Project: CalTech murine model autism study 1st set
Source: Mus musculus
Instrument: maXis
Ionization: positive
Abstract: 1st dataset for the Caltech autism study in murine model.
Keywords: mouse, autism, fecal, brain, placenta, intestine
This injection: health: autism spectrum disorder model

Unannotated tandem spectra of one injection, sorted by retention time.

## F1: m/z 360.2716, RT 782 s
# mass/charge|Relative intensity
113.057|27
121.096|27
122.085|34
133.067|25
163.045|28
164.049|41
197.115|25
254.206|32
280.113|30
298.250|30
339.223|26
344.325|36
358.349|27
360.271|999

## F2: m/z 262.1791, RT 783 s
# mass/charge|Relative intensity
97.061|71
151.050|76
154.001|67
156.002|55
161.094|71
189.090|111
200.202|61
201.112|50
262.177|999

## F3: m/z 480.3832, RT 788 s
# mass/charge|Relative intensity
174.092|70
176.108|36
188.109|44
189.115|39
202.122|95
218.153|999
219.157|198
480.383|221

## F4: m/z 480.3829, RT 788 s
# mass/charge|Relative intensity
174.091|55
190.120|33
202.122|112
218.153|999
219.156|170
480.384|218

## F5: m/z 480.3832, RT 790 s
# mass/charge|Relative intensity
174.089|35
190.121|55
202.122|86
203.127|38
218.153|999
219.158|171
424.322|35
480.383|311

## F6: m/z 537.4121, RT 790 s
# mass/charge|Relative intensity
97.064|74
99.050|65
100.975|62
165.093|107
203.128|81
262.251|218
282.271|98
312.251|102
475.202|67
518.496|176
519.493|259
522.495|79
534.316|63
537.411|999

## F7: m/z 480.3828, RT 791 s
# mass/charge|Relative intensity
87.043|87
164.108|121
174.093|78
176.106|107
189.114|72
202.123|116
218.154|999
219.162|177
222.177|59
284.263|70
383.261|64
426.340|164
478.368|110
480.387|240

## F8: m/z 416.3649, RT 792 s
# mass/charge|Relative intensity
117.070|21
123.076|22
150.067|180
151.075|618
152.081|111
163.074|25
164.079|33
177.093|67
187.112|21
191.106|167
192.110|21
205.120|26
416.365|999

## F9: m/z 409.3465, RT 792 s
# mass/charge|Relative intensity
83.086|74
125.130|26
133.099|47
137.093|35
171.139|27
175.147|27
186.127|33
190.171|35
205.182|28
267.222|31
294.183|32
295.248|27
407.376|29
409.346|999

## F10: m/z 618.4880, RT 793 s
# mass/charge|Relative intensity
202.120|148
217.145|69
296.126|72
306.150|56
352.190|108
558.436|57
600.432|57
602.454|180
603.463|82
604.473|131
605.475|65
615.488|63
616.466|79
618.487|999

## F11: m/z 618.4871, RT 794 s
# mass/charge|Relative intensity
161.134|62
202.123|57
219.149|59
574.423|62
585.411|53
600.438|98
600.516|50
602.461|170
604.473|87
605.485|96
615.414|52
615.497|132
616.475|143
618.491|999

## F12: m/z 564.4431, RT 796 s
# mass/charge|Relative intensity
174.091|41
188.106|71
202.120|115
264.270|81
282.278|52
520.382|63
548.412|303
549.414|145
550.409|46
561.321|60
561.357|41
561.482|50
562.441|162
564.441|999

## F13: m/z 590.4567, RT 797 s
# mass/charge|Relative intensity
188.102|47
202.120|143
223.142|48
310.315|94
322.143|62
323.145|43
348.153|48
512.324|68
546.387|85
561.429|44
574.432|156
587.491|78
588.515|54
590.455|999

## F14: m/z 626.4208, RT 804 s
# mass/charge|Relative intensity
149.097|509
150.098|69
159.117|58
174.089|127
176.067|56
187.113|128
190.085|101
583.401|69
598.323|59
598.420|272
599.438|135
624.462|122
624.618|57
626.418|999

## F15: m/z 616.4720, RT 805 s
# mass/charge|Relative intensity
149.097|108
187.099|44
189.126|45
204.104|98
335.150|35
336.156|49
337.167|146
348.158|44
362.174|81
390.207|42
488.313|53
586.425|49
602.458|46
616.472|999

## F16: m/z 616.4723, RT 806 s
# mass/charge|Relative intensity
149.095|98
173.083|33
189.128|48
204.100|96
336.156|42
337.169|76
338.171|59
362.174|76
390.204|42
460.283|34
488.313|33
516.350|34
530.366|42
616.473|999

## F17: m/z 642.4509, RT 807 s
# mass/charge|Relative intensity
174.092|71
202.123|105
248.127|364
249.127|90
350.175|81
362.179|65
376.189|110
390.209|87
540.350|80
541.347|60
624.439|995
625.443|490
626.446|134
642.452|999

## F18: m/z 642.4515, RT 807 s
# mass/charge|Relative intensity
174.089|35
202.120|50
248.128|164
362.175|34
364.191|52
376.190|89
404.225|38
405.229|41
540.347|44
624.443|513
625.445|268
626.444|59
640.412|33
642.451|999

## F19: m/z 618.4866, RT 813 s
# mass/charge|Relative intensity
149.094|77
172.073|67
173.086|77
188.107|97
189.130|64
201.114|563
202.122|152
204.103|129
216.138|995
217.144|543
337.167|79
362.174|79
616.472|999
618.485|588

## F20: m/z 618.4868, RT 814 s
# mass/charge|Relative intensity
101.073|61
173.084|71
186.090|64
188.105|72
201.115|710
202.119|174
216.137|999
217.146|656
218.148|114
600.446|67
602.459|82
615.533|72
616.472|550
618.485|612

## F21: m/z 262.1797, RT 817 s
# mass/charge|Relative intensity
161.095|73
177.083|96
189.091|135
192.872|65
205.192|123
206.123|158
207.153|88
211.066|73
219.175|115
256.884|92
262.181|999

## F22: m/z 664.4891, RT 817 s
# mass/charge|Relative intensity
202.123|999
203.123|233
383.143|370
439.205|434
495.265|514
551.331|407
607.392|297
646.487|300
647.490|245
648.458|375
661.508|293
662.478|382
662.538|313
664.497|782

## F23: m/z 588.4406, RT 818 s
# mass/charge|Relative intensity
177.055|83
278.118|52
279.125|102
307.125|85
308.124|68
309.131|64
320.130|52
334.141|72
460.275|57
548.409|76
558.387|52
570.501|52
576.443|85
588.441|999

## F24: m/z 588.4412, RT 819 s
# mass/charge|Relative intensity
123.117|59
202.124|118
292.131|68
307.126|89
308.126|190
377.192|55
460.283|118
502.340|163
548.408|85
569.495|73
576.437|196
585.490|60
586.518|59
588.438|999

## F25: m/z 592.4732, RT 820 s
# mass/charge|Relative intensity
142.938|39
177.060|48
188.107|57
202.125|103
216.137|46
310.312|96
548.431|67
549.420|44
576.443|302
577.443|160
589.445|110
589.528|39
590.461|163
592.472|999

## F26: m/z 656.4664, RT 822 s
# mass/charge|Relative intensity
87.044|189
248.128|748
264.266|195
273.148|142
282.279|174
300.291|168
446.282|136
620.594|219
638.452|301
638.609|195
639.460|281
653.506|393
654.517|219
656.472|999

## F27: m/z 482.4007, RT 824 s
# mass/charge|Relative intensity
190.125|54
202.124|77
218.154|999
219.158|111
482.399|207

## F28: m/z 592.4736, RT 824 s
# mass/charge|Relative intensity
174.093|32
188.109|27
202.123|79
217.148|38
310.308|37
532.413|27
548.409|81
549.410|30
574.429|38
576.444|207
577.445|50
589.438|24
590.475|696
592.472|999

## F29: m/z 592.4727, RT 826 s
# mass/charge|Relative intensity
202.124|59
548.406|49
576.443|160
577.442|52
590.474|837
592.472|999

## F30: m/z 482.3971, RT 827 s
# mass/charge|Relative intensity
158.098|46
173.007|52
174.092|103
175.100|59
176.102|47
190.120|79
197.085|50
202.123|98
218.119|57
218.152|999
479.224|57
480.377|48
480.516|120
482.402|280

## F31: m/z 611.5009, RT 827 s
# mass/charge|Relative intensity
115.086|59
164.917|42
246.220|53
263.162|118
264.169|39
264.267|46
268.300|88
282.267|40
608.420|999
608.630|44
609.341|111
609.428|399
609.483|163
611.501|887

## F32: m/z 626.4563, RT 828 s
# mass/charge|Relative intensity
172.076|67
173.082|61
188.105|46
201.115|506
202.119|128
203.122|44
216.138|999
217.142|313
218.148|48
311.150|39
319.227|44
366.206|67
409.310|112
626.457|280

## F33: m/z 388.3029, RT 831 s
# mass/charge|Relative intensity
130.063|13
162.034|12
163.045|18
177.059|19
263.188|13
283.151|15
328.714|14
333.835|23
341.201|26
354.318|14
386.129|13
386.194|18
386.288|30
388.301|999

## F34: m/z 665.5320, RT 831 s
# mass/charge|Relative intensity
137.130|128
248.128|168
523.463|118
644.495|131
644.515|118
646.478|130
662.406|138
662.519|427
662.780|163
663.121|234
663.446|168
663.512|360
663.778|146
665.537|999

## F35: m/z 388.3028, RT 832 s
# mass/charge|Relative intensity
80.945|13
86.030|16
108.082|11
130.064|17
143.073|11
144.074|11
163.042|13
177.058|12
177.113|10
311.267|14
330.985|10
341.188|33
367.268|12
388.304|999

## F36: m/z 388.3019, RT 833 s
# mass/charge|Relative intensity
106.059|20
163.046|20
177.005|24
183.107|30
195.036|15
249.075|23
259.223|18
331.187|37
341.187|66
345.156|17
373.238|16
386.243|31
386.280|50
388.304|999

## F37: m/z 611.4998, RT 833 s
# mass/charge|Relative intensity
263.161|36
268.244|36
268.304|35
340.355|37
471.378|26
473.386|25
511.401|46
608.418|46
608.648|63
609.335|73
609.383|35
609.485|226
609.645|32
611.501|999

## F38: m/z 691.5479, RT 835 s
# mass/charge|Relative intensity
133.100|15
175.132|14
202.129|11
347.253|10
353.262|26
362.270|16
375.286|12
415.289|19
688.559|15
689.435|26
689.501|13
689.540|15
689.638|11
691.549|999

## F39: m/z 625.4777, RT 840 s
# mass/charge|Relative intensity
179.108|37
202.123|57
306.141|35
345.237|47
351.185|52
353.205|37
366.209|83
384.279|50
582.396|39
610.430|33
622.026|69
623.464|62
623.503|53
625.480|999

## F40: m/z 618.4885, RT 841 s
# mass/charge|Relative intensity
188.107|41
202.122|126
217.147|44
323.254|50
575.425|47
588.436|37
590.459|52
602.451|76
603.451|72
615.497|51
615.537|107
616.445|49
616.493|44
618.487|999

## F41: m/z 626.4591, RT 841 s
# mass/charge|Relative intensity
137.134|105
202.122|115
217.143|60
322.139|104
338.172|63
345.247|95
349.182|100
350.179|140
351.184|85
353.202|62
366.205|114
384.288|339
542.372|60
626.455|999

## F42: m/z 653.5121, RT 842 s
# mass/charge|Relative intensity
264.270|255
280.265|72
321.242|90
346.245|93
375.287|143
616.540|154
617.539|64
632.493|188
632.639|108
650.472|66
650.531|72
651.488|179
651.586|60
653.513|999

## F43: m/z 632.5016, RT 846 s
# mass/charge|Relative intensity
177.089|97
201.111|110
202.128|142
216.139|267
217.142|138
218.152|83
244.171|90
268.306|82
415.355|168
416.356|336
629.468|174
629.511|138
630.505|180
632.504|999

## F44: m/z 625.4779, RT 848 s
# mass/charge|Relative intensity
202.123|35
306.154|16
338.172|16
339.183|13
345.238|85
346.237|16
349.177|17
406.235|17
474.304|19
610.429|31
611.433|13
622.025|14
623.397|15
625.480|999

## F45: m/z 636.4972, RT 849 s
# mass/charge|Relative intensity
178.122|58
201.113|105
203.104|43
216.139|186
217.143|83
296.167|63
309.131|49
416.358|109
562.463|48
590.458|106
591.454|45
633.499|182
634.499|115
636.497|999

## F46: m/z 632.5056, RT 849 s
# mass/charge|Relative intensity
151.077|241
178.124|211
201.115|385
202.123|342
216.137|999
217.145|542
300.068|131
415.357|203
416.353|268
616.473|135
629.512|511
630.457|169
630.501|239
632.507|832

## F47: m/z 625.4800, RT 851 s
# mass/charge|Relative intensity
151.074|65
338.175|62
345.243|151
346.246|121
349.163|209
366.208|110
532.509|62
562.535|78
604.425|62
610.440|96
622.032|64
622.421|64
623.644|76
625.484|999

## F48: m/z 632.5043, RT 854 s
# mass/charge|Relative intensity
151.074|226
172.076|107
173.083|108
201.113|533
202.121|242
216.139|999
217.145|623
310.144|100
349.168|101
415.356|597
615.466|127
629.511|300
630.492|160
632.501|642

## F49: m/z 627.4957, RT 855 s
# mass/charge|Relative intensity
151.076|235
186.097|159
201.115|328
202.123|239
216.138|324
217.146|204
349.164|316
411.364|194
615.467|155
616.468|223
625.383|254
625.423|248
625.474|279
627.495|999

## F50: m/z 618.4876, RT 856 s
# mass/charge|Relative intensity
293.104|30
294.111|113
295.114|43
308.127|158
322.143|36
364.191|32
392.224|45
406.240|57
602.457|32
603.463|56
604.471|33
615.530|30
616.483|33
618.487|999

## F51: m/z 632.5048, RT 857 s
# mass/charge|Relative intensity
151.075|217
201.114|325
202.120|227
205.121|92
216.138|999
217.145|741
218.150|97
349.169|118
415.355|491
416.358|206
616.468|152
629.515|199
630.484|145
632.506|639

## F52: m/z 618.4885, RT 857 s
# mass/charge|Relative intensity
174.090|46
294.113|112
295.117|58
308.129|106
336.158|48
378.209|139
392.227|100
393.229|53
406.237|63
602.451|120
604.465|59
615.519|48
616.476|94
618.486|999

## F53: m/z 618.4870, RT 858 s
# mass/charge|Relative intensity
177.055|44
294.111|74
308.125|90
322.139|61
378.207|45
448.289|42
602.457|131
603.462|42
604.455|39
615.534|54
616.437|58
616.475|70
616.532|56
618.490|999

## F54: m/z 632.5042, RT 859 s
# mass/charge|Relative intensity
151.075|240
188.108|96
201.115|417
202.122|415
216.138|999
217.144|886
218.150|174
415.357|653
416.361|239
616.472|93
629.511|418
630.450|107
630.507|130
632.501|650

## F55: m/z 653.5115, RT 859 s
# mass/charge|Relative intensity
108.085|24
229.112|19
246.104|21
275.163|20
344.229|20
396.417|21
617.546|19
636.579|20
650.476|28
650.520|34
651.492|30
651.549|38
651.690|22
653.513|999

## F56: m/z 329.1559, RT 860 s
# mass/charge|Relative intensity
82.002|123
123.042|141
183.057|93
226.106|108
264.894|104
265.217|115
273.108|89
273.253|89
281.133|186
289.333|137
304.921|137
305.059|141
327.141|271
329.154|999

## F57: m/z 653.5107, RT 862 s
# mass/charge|Relative intensity
87.043|14
117.089|23
175.143|18
290.177|12
346.722|13
492.082|14
635.533|14
650.489|20
650.529|34
651.423|12
651.501|31
651.567|12
651.776|12
653.511|999

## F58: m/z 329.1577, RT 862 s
# mass/charge|Relative intensity
123.039|105
154.122|105
169.150|90
171.078|64
207.119|64
217.989|97
281.895|172
306.969|97
327.115|79
327.165|67
327.204|183
327.319|120
327.384|82
329.157|999

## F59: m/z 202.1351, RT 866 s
# mass/charge|Relative intensity
82.945|109
85.062|94
98.071|102
120.058|944
122.057|87
132.969|102
154.006|98
155.977|84
177.983|98
178.984|109
180.961|87
197.981|84
197.999|113
202.135|999

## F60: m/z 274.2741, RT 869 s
# mass/charge|Relative intensity
206.032|53
256.261|106
257.272|90
272.293|106
274.271|999

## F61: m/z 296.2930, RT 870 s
# mass/charge|Relative intensity
90.976|636
137.131|795
140.115|590
158.964|590
172.119|477
177.114|772
194.064|590
216.120|999
217.118|545
237.222|658
239.092|772
254.283|636
257.107|477
294.278|500

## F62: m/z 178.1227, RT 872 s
# mass/charge|Relative intensity
101.093|70
115.980|55
178.120|999

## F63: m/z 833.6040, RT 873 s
# mass/charge|Relative intensity
195.096|38
247.836|46
252.092|52
542.477|40
634.492|36
653.555|36
662.568|52
701.504|39
773.525|54
794.539|43
829.569|45
830.738|59
831.310|40
833.605|999

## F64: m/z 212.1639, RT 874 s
# mass/charge|Relative intensity
83.084|144
97.101|237
98.102|80
102.968|85
111.118|97
129.047|89
130.085|906
131.086|114
135.081|106
153.126|89
170.141|136
170.192|770
195.134|85
212.167|999

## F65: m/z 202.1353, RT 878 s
# mass/charge|Relative intensity
86.050|41
120.058|999
121.061|46
122.053|143
123.115|34
133.969|44
142.153|31
146.057|35
151.981|36
202.135|836

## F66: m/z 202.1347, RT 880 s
# mass/charge|Relative intensity
98.073|36
102.089|40
120.057|999
132.959|41
133.985|42
137.961|40
142.157|56
150.974|59
155.975|118
168.857|44
177.959|93
185.090|39
195.973|52
202.136|718

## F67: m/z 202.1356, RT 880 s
# mass/charge|Relative intensity
115.955|50
120.018|45
120.057|999
121.059|59
132.959|45
133.969|56
137.965|93
142.148|52
143.156|68
155.974|319
173.987|47
177.957|237
182.961|70
202.136|619

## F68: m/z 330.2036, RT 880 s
# mass/charge|Relative intensity
124.085|530
125.089|141
165.113|551
166.096|144
189.119|114
207.060|105
207.124|999
208.124|220
231.890|94
248.864|91
263.096|108
308.888|88
328.241|97
330.208|173

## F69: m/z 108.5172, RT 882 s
# mass/charge|Relative intensity
86.006|468
86.953|341
87.001|379
88.003|164
96.007|999
98.013|898
98.950|291
99.013|266

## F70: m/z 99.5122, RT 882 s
# mass/charge|Relative intensity
74.938|122
79.000|106
87.002|735
88.004|711
89.003|235
90.949|85
96.009|260
96.978|171
97.010|999

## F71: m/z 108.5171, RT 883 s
# mass/charge|Relative intensity
74.935|75
87.003|999
89.905|87
90.913|46
90.948|125
92.000|146
92.052|154
96.010|241
97.018|225
98.011|608
104.018|146
105.013|270

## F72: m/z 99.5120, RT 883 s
# mass/charge|Relative intensity
79.000|38
87.003|284
88.003|304
89.002|93
93.002|46
96.010|142
97.009|999
98.008|82

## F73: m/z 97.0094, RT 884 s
# mass/charge|Relative intensity
85.004|999
85.505|353
86.505|852

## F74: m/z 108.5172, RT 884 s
# mass/charge|Relative intensity
77.997|62
79.937|103
86.005|116
87.002|999
89.904|71
95.010|161
96.008|348
98.016|330
100.125|80
107.017|259

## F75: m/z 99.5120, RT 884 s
# mass/charge|Relative intensity
74.935|78
79.000|78
87.004|746
88.005|452
88.117|32
90.948|67
96.008|852
97.009|999
98.009|85

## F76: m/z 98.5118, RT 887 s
# mass/charge|Relative intensity
77.000|83
78.001|91
79.016|39
86.006|82
87.004|999
90.944|39
95.009|67
96.011|360
97.006|43

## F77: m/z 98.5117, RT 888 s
# mass/charge|Relative intensity
77.999|109
86.005|104
87.005|994
88.006|34
88.123|42
88.955|60
90.949|42
95.013|250
95.889|33
96.009|999
97.010|80

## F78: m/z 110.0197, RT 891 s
# mass/charge|Relative intensity
77.999|88
86.006|80
87.004|999
95.011|76
96.009|848
97.009|56
98.015|72
99.013|241
99.947|50
105.014|56

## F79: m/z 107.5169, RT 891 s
# mass/charge|Relative intensity
77.000|590
88.955|885
95.010|726
104.017|999

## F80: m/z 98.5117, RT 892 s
# mass/charge|Relative intensity
78.002|55
86.007|130
87.004|806
87.075|34
88.007|115
88.023|50
95.012|53
96.009|999

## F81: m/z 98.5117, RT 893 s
# mass/charge|Relative intensity
78.000|77
82.994|34
86.007|79
87.004|804
90.010|47
90.947|78
95.013|73
96.009|999

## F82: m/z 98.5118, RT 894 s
# mass/charge|Relative intensity
78.000|97
86.007|70
87.004|999
95.013|49
96.009|764

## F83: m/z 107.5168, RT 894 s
# mass/charge|Relative intensity
82.990|252
84.018|175
86.007|999
94.011|236
95.008|252
96.004|259
97.010|168

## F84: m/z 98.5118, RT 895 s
# mass/charge|Relative intensity
77.999|115
86.006|75
87.004|999
90.948|52
96.009|808
97.010|37

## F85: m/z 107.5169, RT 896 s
# mass/charge|Relative intensity
76.999|336
86.006|613
87.004|534
90.943|198
95.011|999
96.008|317
98.949|188
104.999|267
105.011|346

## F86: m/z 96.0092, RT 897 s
# mass/charge|Relative intensity
78.000|112
86.007|117
87.004|999
88.007|41
90.948|49
94.066|49
96.010|431

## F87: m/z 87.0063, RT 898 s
# mass/charge|Relative intensity
74.936|16
77.000|21
78.000|142
82.946|10
82.997|19
84.959|49
87.004|999

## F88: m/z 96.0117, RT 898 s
# mass/charge|Relative intensity
77.999|88
86.005|195
86.970|35
87.004|999
90.947|69
96.010|523

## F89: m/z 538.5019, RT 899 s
# mass/charge|Relative intensity
178.893|139
230.891|158
313.809|186
319.781|153
324.791|181
409.845|223
433.810|177
456.725|144
492.435|144
494.104|153
498.492|999
507.504|153
508.000|181
509.003|163
